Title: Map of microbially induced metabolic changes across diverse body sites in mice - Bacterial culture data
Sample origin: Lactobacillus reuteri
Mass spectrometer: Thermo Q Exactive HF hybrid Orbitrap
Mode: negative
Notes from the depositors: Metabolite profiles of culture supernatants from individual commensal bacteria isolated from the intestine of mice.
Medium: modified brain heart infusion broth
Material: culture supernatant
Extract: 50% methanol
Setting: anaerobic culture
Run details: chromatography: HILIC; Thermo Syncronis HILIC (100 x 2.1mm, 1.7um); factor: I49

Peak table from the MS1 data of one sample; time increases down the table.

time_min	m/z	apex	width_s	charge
3.93	293.178	3.7e4	4	-
3.93	245.816	3.6e4	5	-
3.93	214.934	1.8e4	8	-
3.93	93.009	1.8e4	5	-
3.93	208.850	1.7e4	3	-
3.93	245.815	1.3e4	7	-
3.94	199.880	1.0e5	5	-
3.94	89.008	9.4e4	10	-
3.94	206.853	6.8e4	3	-
3.94	229.860	4.7e4	3	-
3.94	155.906	4.5e4	14	-
3.94	262.833	4.4e4	3	-
3.94	183.847	4.2e4	6	-
3.94	169.988	2.9e4	5	-
3.94	285.839	2.8e4	3	-
3.94	201.926	2.7e4	5	-
3.94	185.844	2.6e4	7	-
3.94	239.827	2.6e4	7	-
3.94	182.873	2.6e4	9	-
3.94	259.900	2.6e4	4	-
3.94	268.821	2.5e4	3	-
3.94	313.868	2.5e4	3	-
3.94	274.857	2.4e4	3	-
3.94	196.097	2.1e4	7	-
3.94	203.905	2.0e4	5	-
3.94	121.913	1.9e4	10	-
3.94	97.968	1.4e4	5	-
3.94	343.081	1.4e4	6	-
3.94	258.923	1.3e4	6	-
3.94	251.851	1.3e4	5	-
3.94	171.885	1.3e4	3	-
3.95	187.071	5.8e4	10	-
3.95	236.894	2.5e4	10	-
3.95	301.833	1.2e4	5	-
3.97	276.053	4.0e4	5	-
3.97	184.072	4.0e4	8	-
3.97	89.030	1.5e4	7	-
3.97	89.031	1.5e4	8	-
3.98	216.087	3.5e4	6	-
3.98	216.821	1.5e4	18	-
3.98	277.103	1.4e4	8	-
3.98	89.017	1.4e4	13	-
3.98	114.055	1.2e4	8	-
3.98	229.118	1.2e4	12	-
3.98	264.086	1.1e4	6	-
3.99	265.146	7.1e4	4	1
3.99	113.035	4.8e4	8	-
3.99	157.871	4.3e4	10	-
3.99	157.870	2.7e4	12	-
3.99	128.071	1.2e4	7	-
4.00	249.807	5.2e4	10	-
4.00	238.032	2.4e4	6	-
4.01	89.040	8.8e4	2	-
4.01	98.939	8.6e4	7	-
4.01	146.045	4.2e4	8	-
4.01	374.129	3.6e4	51	-
4.01	114.934	3.3e4	111	-
4.01	292.081	3.0e4	5	-
4.01	213.888	2.5e4	8	-
4.01	143.045	2.3e4	8	-
4.01	247.107	2.1e4	8	-
4.01	215.885	1.8e4	8	-
4.01	145.061	1.7e4	5	-
4.01	89.019	1.5e4	10	-
4.01	310.095	1.5e4	8	-
4.01	320.123	1.3e4	8	-
4.02	295.092	1.0e5	8	-
4.02	244.970	9.2e4	54	-
4.02	224.802	7.2e4	13	-
4.02	387.164	5.5e4	8	1
4.02	232.974	5.4e4	26	-
4.02	146.982	5.3e4	35	-
4.02	184.061	2.5e4	8	-
4.02	97.931	2.4e4	12	-
4.02	226.801	2.3e4	8	-
4.02	248.058	2.2e4	6	-
4.02	244.849	2.0e4	6	-
4.02	255.821	2.0e4	8	-
4.02	108.935	1.8e4	51	-
4.02	198.807	1.5e4	12	-
4.02	477.101	1.5e4	6	-
4.02	227.959	1.4e4	3	-
4.02	102.056	1.4e4	6	-
4.04	274.118	1.1e5	7	1
4.04	89.008	9.1e4	3	-
4.04	173.962	4.1e4	10	-
4.04	134.864	4.0e4	10	-
4.04	339.118	3.6e4	8	1
4.04	246.846	1.9e4	6	-
4.04	136.862	1.6e4	7	-
4.04	226.799	1.6e4	8	-
4.04	157.050	1.5e4	9	-
4.04	158.014	1.4e4	77	-
4.04	138.019	1.2e4	71	-
4.05	312.191	5.3e4	16	1
4.05	257.113	3.5e4	6	-
4.05	364.150	2.0e4	8	-
4.05	285.063	1.6e4	8	-
4.05	148.979	1.6e4	38	-
4.05	334.103	1.3e4	8	-
4.05	380.712	1.3e4	12	-
4.06	89.040	8.6e4	7	-
4.06	257.818	1.9e4	9	-
4.06	89.019	1.8e4	5	-
4.06	89.029	1.5e4	12	-
4.06	292.092	1.4e4	5	-
4.06	139.051	1.4e4	5	-
4.06	89.020	1.2e4	3	-
4.06	275.063	1.1e4	6	-
4.07	89.009	7.1e4	3	-
4.07	183.040	3.3e4	6	-
4.07	219.076	2.1e4	8	-
4.07	185.948	1.9e4	21	-
4.07	89.031	1.4e4	12	-
4.07	314.171	1.1e4	6	-
4.08	144.959	3.9e4	46	-
4.08	178.919	2.7e4	46	-
4.08	244.081	2.6e4	6	-
4.08	352.150	1.5e4	12	-
4.08	89.018	1.5e4	8	-
4.08	314.134	1.4e4	7	-
4.09	107.025	3.3e4	10	-
4.09	289.742	1.4e4	12	-
4.11	222.810	6.2e4	20	-
4.11	201.087	3.0e4	15	-
4.11	162.838	2.3e4	60	-
4.11	121.051	1.7e4	4	-
4.12	249.807	5.7e4	8	-
4.12	160.841	3.1e4	42	-
4.12	118.926	1.9e4	90	-
4.12	287.745	1.4e4	12	-
4.12	444.233	1.2e4	8	-
4.13	212.038	7.3e4	6	-
4.13	198.022	3.5e4	6	-
4.13	226.829	2.8e4	27	-
4.13	390.178	1.7e4	10	-
4.13	188.055	1.6e4	10	-
4.13	439.218	1.4e4	12	-
4.13	421.144	1.3e4	8	-
4.13	309.069	1.1e4	6	-
4.14	318.736	5.2e4	15	-
4.14	168.066	2.3e4	9	-
4.14	212.055	1.5e4	8	-
4.14	309.173	1.4e4	8	-
4.15	293.178	2.6e4	7	-
4.15	89.018	1.4e4	3	-
4.16	82.954	8.5e4	2	-
4.16	197.092	3.5e4	5	-
4.16	299.113	3.4e4	7	-
4.16	215.103	1.5e4	6	-
4.16	127.003	1.4e4	8	-
4.17	213.087	4.4e4	6	-
4.17	84.951	2.6e4	9	-
4.17	242.854	2.3e4	12	-
4.17	216.821	1.3e4	21	-
4.19	74.962	1.1e4	55	-
4.21	191.049	8.6e4	5	1
4.21	148.043	7.7e4	5	-
4.21	265.146	5.2e4	7	-
4.21	314.113	4.0e4	6	-
4.21	297.069	3.4e4	7	-
4.21	391.134	3.0e4	7	-
4.21	141.066	2.9e4	7	-
4.21	197.066	2.9e4	11	-
4.21	208.851	1.6e4	5	-
4.21	411.223	1.4e4	7	-
4.21	207.038	1.3e4	10	-
4.21	265.830	1.2e4	5	-
4.21	243.014	1.1e4	7	-
4.22	388.186	5.9e4	7	1
4.22	333.998	5.4e4	18	-
4.22	328.186	4.2e4	6	1
4.22	253.043	4.1e4	7	-
4.22	155.906	3.9e4	14	-
4.22	185.948	3.1e4	8	-
4.22	412.170	3.0e4	7	1
4.22	245.816	2.3e4	13	-
4.22	306.967	2.1e4	14	-
4.22	258.923	1.7e4	12	-
4.22	183.885	1.5e4	7	-
4.22	251.851	1.4e4	12	-
4.22	292.054	1.2e4	8	-
4.22	413.184	1.1e4	9	-
4.22	326.926	1.1e4	12	-
4.23	313.868	3.1e4	7	-
4.23	259.900	2.7e4	9	-
4.23	203.905	2.7e4	10	-
4.23	285.839	2.6e4	5	-
4.23	343.081	2.1e4	10	-
4.23	238.038	2.0e4	9	-
4.23	291.097	1.9e4	6	-
4.23	284.980	1.1e4	8	-
4.24	82.954	9.6e4	6	-
4.24	158.900	8.0e4	12	-
4.24	89.040	5.8e4	5	-
4.24	229.860	4.5e4	7	-
4.24	151.060	4.3e4	11	-
4.24	183.847	3.6e4	14	-
4.24	278.979	3.4e4	30	-
4.24	262.833	3.2e4	7	-
4.24	268.821	2.8e4	6	-
4.24	201.926	2.5e4	11	-
4.24	201.051	2.3e4	7	-
4.24	274.857	2.3e4	8	-
4.24	121.913	2.3e4	11	-
4.24	238.020	2.1e4	5	-
4.24	239.827	2.1e4	10	-
4.24	169.988	2.0e4	11	-
4.24	293.047	1.7e4	9	-
4.24	399.169	1.5e4	6	-
4.24	179.879	1.3e4	11	-
4.24	255.071	1.3e4	18	-
4.24	194.988	1.3e4	5	-
4.24	200.880	1.3e4	10	-
4.24	125.024	1.2e4	14	-
4.24	288.835	1.2e4	7	-
4.24	292.859	1.2e4	11	-
4.24	201.876	1.1e4	8	-
4.25	206.854	6.6e4	8	-
4.25	208.060	3.9e4	7	-
4.25	182.873	3.5e4	14	-
4.25	301.103	2.8e4	5	-
4.25	287.087	2.0e4	7	-
4.25	208.851	1.5e4	3	-
4.25	97.968	1.5e4	6	-
4.26	131.034	6.2e4	16	-
4.26	290.862	4.2e4	12	-
4.26	131.046	4.0e4	6	-
4.26	376.163	2.8e4	10	-
4.26	213.123	2.8e4	9	-
4.26	185.844	2.4e4	13	-
4.26	341.893	2.4e4	12	-
4.26	236.894	2.4e4	16	-
4.26	181.059	1.9e4	14	-
4.26	301.833	1.6e4	11	-
4.28	59.013	8.8e4	12	-
4.28	88.040	7.9e4	6	-
4.28	148.062	3.2e4	7	-
4.28	425.202	2.2e4	9	-
4.29	95.050	1.4e4	4	-
4.30	118.924	2.2e4	44	-
4.30	139.039	1.7e4	4	-
4.30	278.827	1.5e4	10	-
4.31	198.087	5.9e4	6	-
4.31	157.871	4.9e4	8	-
4.31	168.989	4.1e4	3	-
4.31	309.118	3.5e4	7	-
4.31	303.919	2.9e4	14	-
4.31	212.978	2.7e4	4	-
4.31	339.896	2.2e4	16	-
4.31	305.916	1.8e4	13	-
4.31	85.029	1.6e4	18	-
4.31	169.833	1.6e4	7	-
4.31	197.042	1.5e4	10	-
4.31	183.029	1.3e4	5	-
4.31	225.913	1.2e4	21	-
4.32	117.928	8.1e4	93	-
4.32	89.009	6.0e4	10	-
4.32	461.107	4.5e4	5	1
4.32	214.071	3.8e4	6	-
4.32	267.855	2.9e4	12	-
4.32	202.071	2.5e4	7	-
4.32	269.853	1.9e4	10	-
4.32	167.836	1.7e4	8	-
4.32	136.862	1.6e4	8	-
4.32	283.128	1.5e4	6	-
4.32	159.869	1.4e4	12	-
4.32	175.957	1.1e4	28	-
4.33	128.959	6.7e4	45	-
4.33	134.865	2.9e4	8	-
4.34	89.040	6.0e4	10	-
4.34	267.058	1.9e4	4	-
4.34	245.077	1.8e4	8	-
4.34	121.971	1.1e4	12	-
4.36	132.867	7.0e4	9	-
4.37	409.144	6.5e4	6	1
4.37	425.239	5.9e4	9	1
4.37	340.123	5.6e4	7	-
4.37	272.074	4.0e4	8	-
4.37	259.985	3.7e4	8	-
4.37	237.039	1.7e4	6	-
4.37	300.988	1.3e4	9	-
4.38	74.024	7.8e4	6	-
4.38	228.048	7.3e4	8	1
4.38	300.097	6.4e4	5	-
4.38	314.098	6.1e4	6	1
4.38	146.045	6.0e4	10	-
4.38	297.069	5.6e4	8	1
4.38	315.004	4.5e4	8	-
4.38	372.158	3.2e4	5	1
4.38	259.129	2.8e4	8	-
4.38	284.925	2.8e4	8	-
4.38	390.150	2.6e4	5	-
4.38	341.095	2.6e4	6	-
4.38	329.006	2.0e4	8	-
4.38	286.922	1.8e4	8	-
4.38	204.065	1.8e4	48	-
4.38	287.040	1.7e4	6	-
4.38	265.058	1.5e4	6	-
4.38	200.055	1.4e4	6	-
4.38	412.132	1.3e4	5	-
4.38	343.110	1.2e4	6	-
4.39	98.024	6.7e4	8	-
4.39	139.003	6.6e4	5	-
4.39	298.128	4.3e4	5	1
4.39	459.171	2.8e4	5	1
4.39	267.058	2.5e4	6	-
4.39	182.042	2.3e4	8	-
4.39	445.166	1.3e4	8	-
4.40	258.078	4.1e4	8	-
4.40	170.045	3.1e4	28	-
4.40	336.080	2.5e4	7	-
4.40	218.019	1.9e4	8	-
4.40	196.978	1.3e4	22	-
4.41	277.072	3.7e4	12	-
4.41	89.039	3.5e4	8	-
4.41	367.103	1.7e4	10	-
4.41	160.023	1.4e4	8	-
4.42	172.946	1.4e4	50	-
4.44	243.061	8.1e4	7	1
4.44	374.170	2.5e4	5	-
4.44	247.044	2.1e4	5	-
4.44	316.897	1.9e4	5	-
4.44	114.055	1.7e4	7	-
4.44	318.894	1.6e4	3	-
4.44	282.154	1.5e4	15	-
4.44	359.144	1.3e4	3	-
4.45	92.025	8.9e4	5	-
4.45	136.028	8.7e4	5	-
4.45	203.018	8.5e4	5	1
4.45	225.062	3.9e4	5	-
4.45	238.128	3.4e4	15	-
4.45	220.046	3.3e4	5	-
4.45	171.007	2.9e4	5	-
4.45	162.982	2.9e4	6	-
4.45	181.036	2.6e4	5	-
4.45	158.045	2.4e4	6	-
4.45	226.082	2.1e4	6	-
4.45	169.025	2.1e4	44	-
4.45	234.955	1.9e4	5	-
4.45	190.071	1.8e4	8	-
4.45	487.239	1.4e4	3	-
4.45	284.957	1.3e4	22	-
4.45	118.992	1.1e4	8	-
4.45	171.029	1.1e4	5	-
4.47	362.147	5.6e4	6	1
4.47	411.187	4.8e4	5	1
4.47	89.008	3.2e4	3	-
4.47	389.166	2.2e4	5	-
4.48	326.134	8.1e4	5	-
4.48	277.095	3.0e4	5	-
4.48	483.244	2.4e4	4	-
4.48	568.296	1.5e4	3	-
4.48	377.156	1.4e4	3	-
4.48	402.186	1.3e4	3	-
4.48	426.095	1.2e4	6	-
4.48	394.158	1.2e4	6	-
4.49	309.105	4.6e4	4	-
4.49	421.181	2.6e4	5	-
4.49	341.043	2.3e4	4	-
4.49	361.114	1.9e4	6	-
4.49	366.129	1.5e4	6	-
4.49	312.074	1.2e4	7	-
4.49	401.959	1.1e4	4	-
4.51	144.030	8.4e4	5	-
4.51	89.040	4.4e4	3	-
4.51	159.029	2.9e4	7	-
4.51	199.108	2.9e4	8	-
4.52	322.103	3.1e4	6	1
4.52	331.092	1.2e4	4	-
4.53	102.948	4.3e4	29	-
4.53	185.949	3.8e4	24	-
4.53	369.114	3.5e4	30	-
4.53	213.888	1.7e4	17	-
4.53	284.098	1.4e4	35	-
4.53	250.071	1.2e4	4	-
4.54	157.871	4.9e4	5	-
4.54	246.846	3.6e4	13	-
4.54	157.870	2.8e4	14	-
4.54	245.946	1.5e4	28	-
4.54	219.076	1.3e4	4	-
4.54	248.843	1.1e4	19	-
4.55	89.040	5.0e4	6	-
4.55	339.198	3.5e4	11	1
4.55	244.849	3.5e4	17	-
4.55	443.190	1.7e4	10	-
4.57	84.990	6.8e4	26	-
4.57	157.036	4.0e4	5	-
4.57	143.045	2.3e4	6	-
4.58	113.035	5.5e4	6	-
4.58	89.009	2.8e4	4	-
4.58	102.956	2.7e4	40	-
4.58	188.932	1.5e4	37	-
4.59	173.056	9.4e4	6	1
4.59	100.925	5.6e4	43	-
4.59	134.865	2.6e4	11	-
4.59	180.899	1.3e4	26	-
4.60	201.957	1.1e5	27	1
4.60	325.183	6.9e4	13	1
4.60	341.043	6.5e4	5	1
